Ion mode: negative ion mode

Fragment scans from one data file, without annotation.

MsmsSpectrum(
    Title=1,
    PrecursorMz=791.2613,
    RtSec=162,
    mz_values=[141.018, 59.012, 97.028, 182.217, 101.023, 71.013, 193.051, 336.770, 86.069],
    intensity_values=[999, 885, 354, 285, 277, 260, 234, 230, 224]
)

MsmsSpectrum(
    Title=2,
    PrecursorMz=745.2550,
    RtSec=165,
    mz_values=[59.013, 141.018, 97.028, 101.023, 71.012, 68.997, 69.033, 89.023, 123.044, 85.028, 95.012, 149.059, 113.023, 464.152, 127.039, 87.007, 267.709, 159.092, 55.928, 247.261],
    intensity_values=[999, 811, 730, 535, 452, 289, 285, 247, 112, 107, 89, 76, 73, 67, 65, 63, 60, 52, 51, 51]
)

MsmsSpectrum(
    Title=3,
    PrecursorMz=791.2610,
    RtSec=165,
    mz_values=[59.013, 97.028, 68.997, 71.013, 69.033, 101.023, 67.017, 95.012, 127.039, 141.018, 304.275, 123.043, 85.028, 93.033, 216.271, 58.004, 95.021, 80.092, 464.549, 65.007],
    intensity_values=[999, 877, 552, 502, 350, 303, 207, 201, 93, 90, 75, 66, 61, 54, 49, 49, 48, 45, 44, 41]
)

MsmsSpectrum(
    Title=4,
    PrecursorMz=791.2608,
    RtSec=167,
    mz_values=[97.028, 59.013, 68.997, 71.013, 69.033, 101.023, 141.018, 123.044, 67.018, 95.013, 127.038, 93.033, 619.127, 439.318, 697.138, 121.028],
    intensity_values=[999, 998, 680, 489, 414, 352, 150, 99, 98, 79, 76, 65, 45, 42, 42, 41]
)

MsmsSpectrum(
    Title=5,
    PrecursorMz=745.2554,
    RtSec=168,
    mz_values=[59.012, 101.023, 71.012, 141.018, 89.023, 513.159, 97.028, 209.080, 149.059, 113.023, 123.044, 119.033, 87.007, 193.050, 149.023, 69.033, 68.997, 63.962, 80.047, 57.014],
    intensity_values=[999, 688, 545, 492, 474, 375, 321, 251, 204, 202, 133, 107, 104, 94, 89, 80, 75, 56, 52, 47]
)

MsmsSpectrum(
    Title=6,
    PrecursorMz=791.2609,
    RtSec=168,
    mz_values=[59.013, 141.018, 101.023, 97.028, 71.013, 89.023, 69.033, 123.044, 68.997, 95.012, 113.023, 149.060, 304.291, 149.023, 513.165, 87.007, 85.028, 127.038, 209.081, 391.695, 193.052, 334.020, 748.111, 282.907, 652.292, 260.222],
    intensity_values=[999, 990, 726, 604, 541, 320, 258, 255, 246, 187, 163, 94, 84, 65, 63, 63, 58, 56, 51, 48, 44, 44, 43, 42, 42, 41]
)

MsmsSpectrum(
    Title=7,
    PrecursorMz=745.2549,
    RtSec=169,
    mz_values=[59.012, 141.018, 97.028, 101.023, 71.012, 89.023, 123.043, 69.033, 68.997, 113.023, 127.038, 85.028, 642.298, 221.243, 55.085],
    intensity_values=[999, 982, 884, 798, 656, 399, 217, 167, 130, 122, 94, 86, 78, 70, 60]
)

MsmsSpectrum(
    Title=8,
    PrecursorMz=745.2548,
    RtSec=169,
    mz_values=[59.012, 97.028, 68.997, 71.012, 69.033, 101.023, 127.038, 95.012, 67.018, 150.166],
    intensity_values=[999, 778, 586, 522, 461, 209, 158, 144, 79, 75]
)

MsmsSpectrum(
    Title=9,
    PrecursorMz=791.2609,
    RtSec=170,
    mz_values=[59.012, 215.234, 89.023, 71.012, 101.023, 141.018, 513.160, 97.028, 193.049, 113.023, 119.034, 149.023, 123.044, 87.007, 149.059, 304.278, 68.997, 157.902, 107.135],
    intensity_values=[999, 932, 771, 623, 602, 547, 526, 225, 203, 190, 162, 161, 144, 131, 108, 102, 101, 96, 84]
)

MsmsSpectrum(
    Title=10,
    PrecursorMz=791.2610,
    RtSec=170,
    mz_values=[59.013, 141.018, 101.023, 97.028, 71.012, 304.277, 89.023, 59.016, 69.033, 123.044, 304.312, 442.697, 115.947, 149.059, 319.803, 160.208],
    intensity_values=[999, 770, 628, 560, 432, 228, 181, 135, 131, 123, 108, 100, 88, 87, 85, 80]
)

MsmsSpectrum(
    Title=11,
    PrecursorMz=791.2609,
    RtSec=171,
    mz_values=[215.241, 59.013, 71.012, 101.023, 513.161, 141.018, 123.043, 709.712, 89.023, 304.279, 546.916, 80.022, 372.361, 419.446, 59.994],
    intensity_values=[999, 476, 287, 244, 216, 214, 181, 174, 173, 161, 160, 140, 131, 124, 121]
)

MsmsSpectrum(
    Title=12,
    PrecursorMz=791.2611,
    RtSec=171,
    mz_values=[59.013, 141.018, 71.013, 97.028, 123.988, 414.492],
    intensity_values=[999, 685, 557, 495, 329, 316]
)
